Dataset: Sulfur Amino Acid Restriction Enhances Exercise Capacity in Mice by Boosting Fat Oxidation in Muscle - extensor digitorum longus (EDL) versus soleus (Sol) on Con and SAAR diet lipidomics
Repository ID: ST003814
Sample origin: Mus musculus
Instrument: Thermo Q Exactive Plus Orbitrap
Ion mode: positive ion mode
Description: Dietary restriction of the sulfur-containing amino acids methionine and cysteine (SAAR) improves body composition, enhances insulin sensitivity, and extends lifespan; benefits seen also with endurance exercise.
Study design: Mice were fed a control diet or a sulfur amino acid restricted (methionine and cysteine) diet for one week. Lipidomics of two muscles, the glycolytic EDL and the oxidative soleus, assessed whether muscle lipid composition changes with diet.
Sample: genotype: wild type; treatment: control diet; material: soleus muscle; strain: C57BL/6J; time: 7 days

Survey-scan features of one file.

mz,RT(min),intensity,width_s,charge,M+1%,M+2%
801.532,15.77,7.4e5,21,-,-,-
818.583,15.77,5.5e5,10,-,-,-
622.540,15.77,4.7e5,11,-,-,-
828.687,15.77,4.0e5,19,-,-,-
553.314,15.77,3.8e5,12,-,-,-
822.577,15.79,2.2e6,19,-,-,-
809.566,15.79,1.5e6,19,-,-,-
797.566,15.79,1.3e6,21,-,-,-
663.903,15.79,8.9e5,12,1,43,-
892.692,15.79,7.4e5,18,-,-,-
790.552,15.79,7.4e5,19,1,60,-
787.516,15.79,6.1e5,10,-,-,-
920.724,15.79,4.9e5,14,-,-,-
812.937,15.79,4.5e5,8,-,-,-
663.654,15.79,3.5e5,14,-,-,-
782.649,15.82,1.7e6,11,1,55,-
824.650,15.82,1.1e6,26,1,56,-
822.596,15.82,6.7e5,19,1,59,53
789.531,15.82,6.7e5,10,-,-,-
523.435,15.82,6.5e5,10,-,-,-
814.424,15.82,6.0e5,11,-,-,-
735.522,15.82,3.4e5,6,-,-,-
694.494,15.84,8.6e5,19,1,56,-
311.257,15.86,1.8e6,10,1,21,-
282.278,15.86,7.3e5,11,-,-,-
310.310,15.86,6.5e5,14,-,-,-
837.597,15.86,3.7e5,21,-,-,-
918.738,15.89,1.5e6,15,1,60,-
580.565,15.89,6.0e5,10,1,46,-
572.524,15.89,5.4e5,13,-,-,-
696.576,15.89,4.4e5,8,-,-,-
828.648,15.91,3.3e6,11,1,55,22
826.675,15.91,2.5e6,14,1,45,-
964.780,15.91,2.4e6,17,1,72,-
794.615,15.91,6.8e5,11,-,-,-
568.566,15.91,5.5e5,19,1,41,-
495.440,15.91,3.8e5,8,-,-,-
744.625,15.91,3.7e5,8,-,-,-
593.513,15.93,3.5e6,10,1,38,9
944.754,15.93,3.1e6,17,1,64,-
866.662,15.93,1.3e6,14,1,53,-
844.644,15.93,1.2e6,13,1,49,20
631.469,15.93,1.1e6,10,1,43,-
732.590,15.93,6.9e5,8,-,-,-
733.594,15.93,5.5e5,10,-,-,-
666.686,15.93,5.3e5,11,1,40,-
969.736,15.93,4.9e5,14,1,57,-
662.535,15.93,4.7e5,10,-,-,-
674.534,15.93,4.1e5,14,1,46,-
664.670,15.93,3.7e5,10,-,-,-
637.623,15.93,3.6e5,13,-,-,-
638.655,15.93,3.5e5,8,-,-,-
908.719,15.93,3.5e5,53,-,-,-
692.618,15.96,2.9e6,11,1,46,10
638.571,15.96,2.3e6,7,1,42,-
848.649,15.96,1.1e6,10,1,54,-
838.629,15.96,1.0e6,14,-,-,-
652.671,15.96,9.5e5,13,1,53,-
802.571,15.96,7.3e5,10,1,49,-
949.788,15.96,6.7e5,15,-,-,-
639.495,15.96,4.2e5,8,-,-,-
610.061,15.96,3.9e5,8,-,-,-
833.604,15.96,3.8e5,8,-,-,-
651.566,15.96,3.5e5,7,-,-,-
771.636,15.96,3.5e5,7,-,-,-
758.221,15.98,1.5e6,10,1,72,46
710.592,15.98,1.0e6,35,1,47,-
480.513,15.98,8.9e5,8,1,42,-
680.618,15.98,6.2e5,8,-,-,-
263.236,15.98,6.1e5,13,-,-,-
666.600,15.98,6.0e5,17,-,-,-
493.497,15.98,5.4e5,26,1,40,-
949.709,15.98,4.6e5,17,-,-,-
537.487,15.98,4.1e5,11,-,-,-
790.687,16.00,3.6e6,10,1,22,-
748.585,16.00,1.6e6,10,1,47,-
677.468,16.00,1.2e6,10,1,46,-
934.734,16.00,9.3e5,31,-,-,-
940.780,16.00,8.9e5,14,1,72,-
689.510,16.00,8.7e5,8,1,50,-
465.264,16.00,8.1e5,15,1,35,-
722.592,16.00,5.7e5,13,-,-,-
811.666,16.00,5.5e5,7,-,-,-
798.600,16.00,5.0e5,14,-,-,-
694.560,16.00,4.3e5,10,-,-,-
510.524,16.00,3.8e5,25,-,-,-
710.571,16.00,3.6e5,19,-,-,-
833.709,16.03,1.6e6,11,1,44,-
515.338,16.03,1.4e6,13,1,32,-
839.698,16.03,1.2e6,10,1,49,-
806.647,16.03,1.0e6,14,1,54,-
966.795,16.03,9.7e5,25,1,72,25
707.605,16.03,9.7e5,42,-,-,-
507.440,16.03,7.5e5,10,1,35,-
734.738,16.03,5.8e5,14,-,-,-
766.654,16.03,4.6e5,10,1,69,-
780.632,16.03,4.5e5,14,1,57,-
445.367,16.03,4.5e5,26,-,-,-
990.796,16.03,4.5e5,19,-,-,-
598.540,16.05,2.4e6,10,1,44,-
687.630,16.05,1.9e6,220,-,-,-
762.623,16.05,1.1e6,13,1,50,-
537.535,16.05,7.5e5,145,-,-,-
874.668,16.05,7.5e5,10,1,49,-
665.510,16.05,5.6e5,10,1,46,-
928.759,16.05,4.4e5,17,1,58,-
735.573,16.05,3.9e5,18,-,-,-
644.596,16.05,3.5e5,10,-,-,-
665.654,16.07,2.8e6,229,-,-,-
842.662,16.07,2.4e6,21,1,55,-
664.586,16.07,2.3e6,11,-,-,-
920.754,16.07,1.6e6,28,1,63,-
657.485,16.07,1.1e6,8,1,48,-
826.570,16.07,8.0e5,11,1,58,-
677.582,16.07,5.2e5,7,-,-,-
479.482,16.07,4.0e5,19,-,-,-
718.633,16.10,3.5e6,10,1,49,11
649.659,16.10,2.7e6,11,1,41,9
984.877,16.10,2.5e6,194,-,-,-
832.662,16.10,1.4e6,15,1,55,-
960.749,16.10,1.2e6,28,-,-,-
706.633,16.10,9.1e5,10,1,45,-
792.670,16.10,7.9e5,11,1,59,-
501.430,16.10,6.7e5,8,-,-,-
812.658,16.10,4.5e5,14,-,-,-
637.068,16.10,4.4e5,6,-,-,-
563.503,16.10,3.6e5,14,-,-,-
564.497,16.12,4.9e5,7,-,-,-
636.043,16.12,3.6e5,10,-,-,-
429.372,16.14,2.6e6,24,1,31,-
756.589,16.14,2.0e6,10,1,57,-
939.848,16.14,1.6e6,13,1,67,26
830.605,16.14,1.0e6,11,1,70,-
523.435,16.14,6.6e5,8,-,-,-
743.676,16.14,6.5e5,49,-,-,-
736.764,16.14,5.7e5,13,1,59,-
916.723,16.14,4.8e5,28,-,-,-
866.707,16.14,3.7e5,33,-,-,-
827.698,16.16,3.3e6,11,1,47,13
664.695,16.16,1.5e6,11,1,46,-
947.910,16.16,1.3e6,10,1,55,-
647.669,16.16,5.3e5,10,-,-,-
670.337,16.16,5.2e5,84,-,-,-
259.169,16.16,4.6e5,15,-,-,-
628.493,16.16,4.1e5,6,-,-,-
831.693,16.16,4.0e5,10,-,-,-
814.674,16.19,3.5e6,10,1,61,16
796.665,16.19,1.2e6,15,1,47,-
836.656,16.19,8.2e5,11,1,54,-
742.619,16.19,3.6e5,13,-,-,-
686.571,16.21,3.0e6,15,1,49,11
947.773,16.21,1.0e6,35,-,-,-
758.606,16.21,6.8e5,10,1,52,-
838.676,16.21,6.2e5,14,-,-,-
910.734,16.21,4.7e5,39,-,-,-
712.608,16.21,3.8e5,31,-,-,-
806.604,16.23,3.1e6,14,1,48,-
768.733,16.23,9.3e5,11,1,59,-
890.662,16.23,4.6e5,11,1,52,-
700.551,16.23,3.6e5,14,-,-,-
594.581,16.26,2.8e6,10,1,42,-
668.618,16.26,1.9e6,17,-,-,-
742.718,16.26,1.6e6,13,1,48,-
576.571,16.26,1.3e6,10,1,44,-
520.472,16.26,1.2e6,8,1,37,-
614.572,16.26,9.5e5,7,1,46,-
698.254,16.26,9.0e5,8,1,48,38
786.681,16.26,8.5e5,10,1,41,-
800.616,16.26,6.8e5,14,-,-,-
714.686,16.26,6.5e5,11,1,51,-
727.681,16.26,4.5e5,14,1,62,-
828.588,16.26,3.7e5,10,-,-,-
691.610,16.26,3.5e5,17,-,-,-
655.483,16.28,3.6e6,10,1,48,-
624.555,16.28,3.5e6,14,1,44,8
600.519,16.28,3.4e6,10,-,-,-
569.514,16.28,2.7e6,10,1,41,8
770.749,16.28,1.9e6,11,1,54,-
788.639,16.28,1.6e6,11,1,51,-
742.588,16.28,1.2e6,8,1,39,30
691.484,16.28,5.0e5,8,-,-,-
597.427,16.28,4.5e5,8,-,-,-
656.619,16.28,4.2e5,7,-,-,-
642.602,16.28,3.4e5,15,-,-,-
776.653,16.30,1.8e6,11,1,45,-
756.634,16.30,1.6e6,11,1,53,-
638.535,16.30,1.1e6,11,1,41,-
386.341,16.30,7.3e5,11,-,-,-
524.540,16.30,7.1e5,20,1,36,-
566.550,16.30,4.8e5,10,-,-,-
680.572,16.30,4.4e5,6,-,-,-
774.316,16.30,4.4e5,142,-,-,-
965.864,16.30,4.3e5,15,-,-,-
593.467,16.33,2.5e6,10,1,38,-
537.878,16.33,1.1e6,145,-,-,-
507.513,16.33,1.1e6,14,1,35,-
868.678,16.33,1.1e6,14,1,58,-
892.723,16.33,9.6e5,26,1,66,-
830.663,16.33,5.5e5,14,1,66,-
831.710,16.33,4.9e5,8,-,-,-
